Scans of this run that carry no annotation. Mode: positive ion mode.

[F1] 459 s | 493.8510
mass:102.068 h:75.0
mass:108.084 h:54.4
mass:124.080 h:52.9
mass:133.088 h:88.2
mass:159.112 h:76.5
mass:164.103 h:52.9
mass:177.104 h:66.2
mass:199.118 h:50.0
mass:210.115 h:79.4
mass:247.234 h:52.9
mass:255.241 h:44.1
mass:283.181 h:48.5
mass:311.293 h:44.1
mass:342.200 h:51.5
mass:373.213 h:100.0
mass:463.329 h:44.1
mass:477.379 h:48.5
mass:485.332 h:100.0

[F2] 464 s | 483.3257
mass:81.072 h:2.9
mass:95.084 h:2.7
mass:101.096 h:2.7
mass:126.092 h:2.8
mass:135.113 h:3.0
mass:195.120 h:3.5
mass:232.104 h:3.3
mass:309.271 h:5.4
mass:311.294 h:3.5
mass:356.978 h:3.4
mass:381.343 h:3.6
mass:409.121 h:2.9
mass:464.382 h:4.0
mass:466.387 h:3.0
mass:480.751 h:3.0
mass:481.279 h:6.1
mass:481.350 h:100.0
mass:483.331 h:57.4

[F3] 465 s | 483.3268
mass:89.055 h:2.1
mass:102.070 h:3.2
mass:109.100 h:2.3
mass:144.093 h:2.1
mass:166.177 h:2.6
mass:192.186 h:2.8
mass:194.113 h:2.4
mass:199.170 h:2.3
mass:203.145 h:2.3
mass:283.165 h:3.4
mass:378.165 h:2.3
mass:480.560 h:3.8
mass:481.175 h:3.3
mass:481.349 h:100.0
mass:483.328 h:47.2

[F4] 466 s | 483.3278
mass:89.059 h:3.3
mass:144.100 h:2.2
mass:161.108 h:2.6
mass:181.991 h:2.2
mass:200.161 h:2.2
mass:203.124 h:2.6
mass:246.235 h:2.3
mass:256.262 h:2.2
mass:271.122 h:2.3
mass:301.117 h:2.7
mass:305.265 h:2.2
mass:362.319 h:2.4
mass:391.186 h:2.2
mass:455.132 h:2.7
mass:464.394 h:4.4
mass:480.362 h:5.1
mass:481.349 h:100.0
mass:483.326 h:11.1

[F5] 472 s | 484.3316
mass:85.100 h:5.4
mass:87.043 h:3.5
mass:89.060 h:7.9
mass:109.101 h:5.3
mass:133.084 h:2.5
mass:144.079 h:9.1
mass:177.112 h:5.6
mass:188.100 h:3.9
mass:210.116 h:3.4
mass:250.263 h:3.2
mass:267.271 h:6.2
mass:268.272 h:3.4
mass:311.236 h:3.6
mass:311.293 h:100.0
mass:312.296 h:16.3
mass:377.216 h:2.5
mass:443.376 h:4.7
mass:481.344 h:2.9

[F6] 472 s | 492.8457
mass:89.059 h:12.3
mass:102.067 h:2.8
mass:133.085 h:17.8
mass:155.098 h:2.4
mass:175.095 h:2.2
mass:177.112 h:7.5
mass:221.140 h:3.1
mass:265.171 h:2.3
mass:311.294 h:100.0
mass:312.297 h:18.8

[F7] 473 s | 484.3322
mass:85.102 h:3.2
mass:89.061 h:4.6
mass:95.084 h:3.5
mass:97.101 h:2.4
mass:137.133 h:2.1
mass:177.113 h:2.7
mass:188.103 h:3.0
mass:210.114 h:3.5
mass:267.269 h:5.4
mass:311.293 h:100.0
mass:312.299 h:22.6
mass:313.308 h:3.1
mass:333.183 h:3.9
mass:481.248 h:2.5

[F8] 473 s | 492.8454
mass:87.044 h:3.9
mass:89.059 h:14.6
mass:131.073 h:2.6
mass:133.086 h:23.1
mass:134.089 h:2.6
mass:155.102 h:3.9
mass:177.111 h:9.8
mass:221.140 h:4.5
mass:267.262 h:2.6
mass:311.294 h:100.0
mass:312.297 h:16.1
mass:313.303 h:2.6

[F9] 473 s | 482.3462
mass:81.070 h:3.4
mass:85.102 h:2.7
mass:89.058 h:4.0
mass:95.085 h:3.2
mass:109.100 h:4.0
mass:133.085 h:2.1
mass:144.080 h:2.2
mass:166.088 h:2.5
mass:177.111 h:3.6
mass:188.102 h:4.0
mass:267.267 h:8.9
mass:311.294 h:100.0
mass:312.295 h:15.3
mass:421.252 h:2.2
mass:463.401 h:2.2
mass:480.300 h:5.1

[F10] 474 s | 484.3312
mass:81.071 h:3.4
mass:83.085 h:2.3
mass:85.103 h:2.5
mass:89.059 h:9.5
mass:95.084 h:2.2
mass:109.099 h:2.3
mass:133.085 h:3.1
mass:177.114 h:2.5
mass:188.104 h:3.0
mass:210.115 h:2.7
mass:267.268 h:6.2
mass:311.294 h:100.0
mass:312.297 h:17.1

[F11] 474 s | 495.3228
mass:87.043 h:1.5
mass:89.059 h:12.7
mass:124.079 h:2.4
mass:131.070 h:2.2
mass:133.085 h:15.4
mass:134.087 h:1.6
mass:155.096 h:1.1
mass:166.093 h:1.4
mass:177.091 h:1.9
mass:177.113 h:7.4
mass:221.139 h:1.6
mass:246.212 h:1.2
mass:265.167 h:2.0
mass:267.265 h:1.4
mass:311.293 h:55.1
mass:312.297 h:18.6
mass:495.322 h:100.0

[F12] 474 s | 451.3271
mass:83.084 h:3.2
mass:87.042 h:9.3
mass:89.058 h:18.9
mass:97.100 h:3.1
mass:98.985 h:7.3
mass:133.085 h:27.5
mass:146.098 h:3.3
mass:164.104 h:3.1
mass:171.140 h:8.7
mass:177.112 h:22.1
mass:183.175 h:3.7
mass:184.175 h:4.0
mass:199.131 h:7.1
mass:221.137 h:4.6
mass:311.209 h:3.0
mass:311.294 h:100.0
mass:312.298 h:30.9
mass:313.297 h:3.6

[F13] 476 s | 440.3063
mass:89.061 h:8.4
mass:95.087 h:44.4
mass:133.084 h:8.8
mass:144.077 h:13.2
mass:171.129 h:8.4
mass:174.986 h:8.4
mass:179.109 h:8.4
mass:213.980 h:9.2
mass:267.260 h:30.4
mass:307.178 h:13.6
mass:311.294 h:100.0
mass:312.292 h:24.4
mass:319.142 h:12.0
mass:359.200 h:13.2
mass:383.198 h:10.8
mass:415.163 h:11.6
mass:421.249 h:9.2
mass:438.500 h:38.4

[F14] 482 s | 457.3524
mass:95.089 h:3.3
mass:97.097 h:6.1
mass:98.105 h:4.7
mass:111.115 h:3.8
mass:141.093 h:4.9
mass:155.015 h:4.6
mass:177.165 h:2.7
mass:207.139 h:4.4
mass:219.139 h:3.9
mass:255.851 h:5.8
mass:311.294 h:100.0
mass:312.296 h:18.9
mass:387.729 h:4.6
mass:406.242 h:2.8
mass:454.329 h:3.8
mass:455.333 h:6.0
mass:457.355 h:58.0

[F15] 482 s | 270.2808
mass:83.087 h:7.5
mass:95.084 h:4.5
mass:98.101 h:4.7
mass:111.115 h:6.2
mass:131.971 h:7.3
mass:187.152 h:4.5
mass:191.879 h:4.3
mass:212.118 h:5.4
mass:251.098 h:4.5
mass:270.282 h:100.0

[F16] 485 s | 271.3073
mass:85.099 h:100.0
mass:95.087 h:40.0
mass:114.129 h:68.9
mass:163.023 h:48.9
mass:177.131 h:75.6
mass:252.265 h:80.0
mass:262.165 h:55.5

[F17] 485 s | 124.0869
mass:83.058 h:10.2
mass:124.087 h:100.0

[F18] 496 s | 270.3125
mass:95.088 h:4.7
mass:97.104 h:5.8
mass:184.121 h:6.3
mass:270.316 h:100.0

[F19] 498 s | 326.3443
mass:184.205 h:5.6
mass:226.170 h:7.8
mass:251.009 h:9.7
mass:251.112 h:4.3
mass:256.299 h:4.3
mass:270.146 h:14.8
mass:284.298 h:6.7
mass:306.271 h:6.2
mass:309.182 h:6.2
mass:314.664 h:10.2
mass:324.336 h:14.8
mass:326.340 h:100.0

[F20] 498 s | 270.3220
mass:109.101 h:87.5
mass:135.114 h:84.4
mass:156.010 h:87.5
mass:156.075 h:96.9
mass:203.107 h:65.6
mass:227.253 h:100.0
mass:234.962 h:78.1

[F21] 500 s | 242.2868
mass:85.101 h:10.7
mass:116.974 h:6.5
mass:198.000 h:2.8
mass:242.284 h:100.0

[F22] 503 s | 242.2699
mass:151.057 h:82.6
mass:208.592 h:100.0

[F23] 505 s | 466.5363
mass:133.086 h:15.9
mass:138.132 h:8.3
mass:155.011 h:6.5
mass:163.151 h:9.6
mass:213.150 h:5.5
mass:223.064 h:13.3
mass:227.202 h:6.2
mass:229.265 h:9.6
mass:245.186 h:5.2
mass:268.935 h:5.5
mass:280.132 h:12.0
mass:301.135 h:7.6
mass:340.326 h:5.5
mass:347.056 h:6.8
mass:385.180 h:5.2
mass:464.331 h:9.9
mass:464.522 h:6.0
mass:466.537 h:100.0

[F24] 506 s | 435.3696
mass:89.060 h:4.6
mass:98.983 h:100.0
mass:141.125 h:3.6
mass:147.056 h:3.2
mass:164.983 h:6.3
mass:194.993 h:3.6
mass:213.005 h:5.3
mass:216.972 h:3.8
mass:227.126 h:4.2
mass:229.001 h:4.2
mass:255.228 h:4.0
mass:264.840 h:3.2
mass:267.085 h:5.3
mass:267.181 h:4.2
mass:268.178 h:4.8
mass:281.107 h:4.6
mass:415.357 h:4.6
mass:433.298 h:13.1

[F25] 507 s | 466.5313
mass:83.086 h:7.8
mass:85.102 h:8.9
mass:127.146 h:6.3
mass:149.097 h:6.6
mass:215.182 h:14.1
mass:217.194 h:8.1
mass:228.198 h:6.3
mass:242.278 h:6.3
mass:279.210 h:6.3
mass:330.250 h:8.9
mass:341.289 h:10.9
mass:352.335 h:7.5
mass:355.079 h:7.8
mass:407.355 h:5.8
mass:436.106 h:13.5
mass:464.401 h:7.2
mass:464.529 h:6.3
mass:466.536 h:100.0

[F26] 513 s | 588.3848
mass:115.111 h:6.1
mass:117.091 h:9.2
mass:131.070 h:3.7
mass:133.087 h:5.7
mass:177.112 h:6.1
mass:227.199 h:100.0
mass:228.201 h:9.2
mass:255.230 h:5.4
mass:291.208 h:5.8
mass:359.273 h:4.4
mass:407.297 h:3.7
mass:455.993 h:4.6
mass:558.019 h:4.7
mass:585.422 h:4.3
mass:585.919 h:4.9
mass:586.061 h:5.2
mass:586.411 h:17.0
mass:588.388 h:66.5

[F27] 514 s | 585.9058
mass:86.058 h:9.5
mass:109.098 h:4.6
mass:115.113 h:4.4
mass:117.091 h:12.2
mass:133.084 h:3.8
mass:144.100 h:4.4
mass:199.163 h:3.9
mass:200.135 h:3.5
mass:200.173 h:3.5
mass:215.164 h:4.5
mass:227.199 h:100.0
mass:228.200 h:6.9
mass:233.170 h:5.0
mass:255.236 h:5.6
mass:309.282 h:3.9
mass:319.149 h:4.7
mass:558.010 h:5.6
mass:585.902 h:21.0

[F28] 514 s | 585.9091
mass:86.052 h:9.6
mass:87.042 h:8.0
mass:115.110 h:4.8
mass:117.089 h:24.5
mass:160.119 h:4.8
mass:175.095 h:7.6
mass:175.134 h:18.4
mass:183.177 h:7.1
mass:186.130 h:4.6
mass:191.954 h:7.0
mass:192.801 h:4.8
mass:227.200 h:100.0
mass:228.202 h:13.8
mass:279.190 h:6.0
mass:334.218 h:4.6
mass:413.993 h:5.7
mass:583.408 h:5.9
mass:585.907 h:13.6

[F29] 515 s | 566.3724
mass:89.059 h:3.3
mass:165.090 h:4.2
mass:175.130 h:4.0
mass:183.171 h:4.7
mass:199.133 h:4.2
mass:199.166 h:6.7
mass:227.201 h:59.1
mass:228.205 h:6.9
mass:255.233 h:5.4
mass:282.277 h:3.9
mass:309.280 h:3.8
mass:310.314 h:7.4
mass:311.311 h:4.8
mass:323.219 h:3.1
mass:563.385 h:3.0
mass:563.909 h:5.2
mass:564.404 h:6.8
mass:566.371 h:100.0

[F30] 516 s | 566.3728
mass:87.043 h:1.4
mass:109.100 h:1.5
mass:117.093 h:2.2
mass:133.084 h:1.7
mass:175.129 h:1.7
mass:177.115 h:1.6
mass:199.165 h:1.4
mass:227.200 h:23.6
mass:228.200 h:3.3
mass:282.283 h:2.5
mass:283.271 h:1.6
mass:309.329 h:1.5
mass:310.314 h:3.9
mass:311.299 h:2.5
mass:563.447 h:2.1
mass:563.892 h:3.1
mass:564.400 h:3.0
mass:566.372 h:100.0

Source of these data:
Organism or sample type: Homo sapiens
Mass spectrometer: maXis impact HD
Preparation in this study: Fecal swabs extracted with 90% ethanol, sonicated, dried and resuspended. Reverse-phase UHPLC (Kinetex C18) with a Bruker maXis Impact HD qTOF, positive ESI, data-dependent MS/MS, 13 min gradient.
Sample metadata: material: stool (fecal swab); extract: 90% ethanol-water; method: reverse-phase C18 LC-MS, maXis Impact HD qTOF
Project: American Gut Phase 1 - Metabolomics
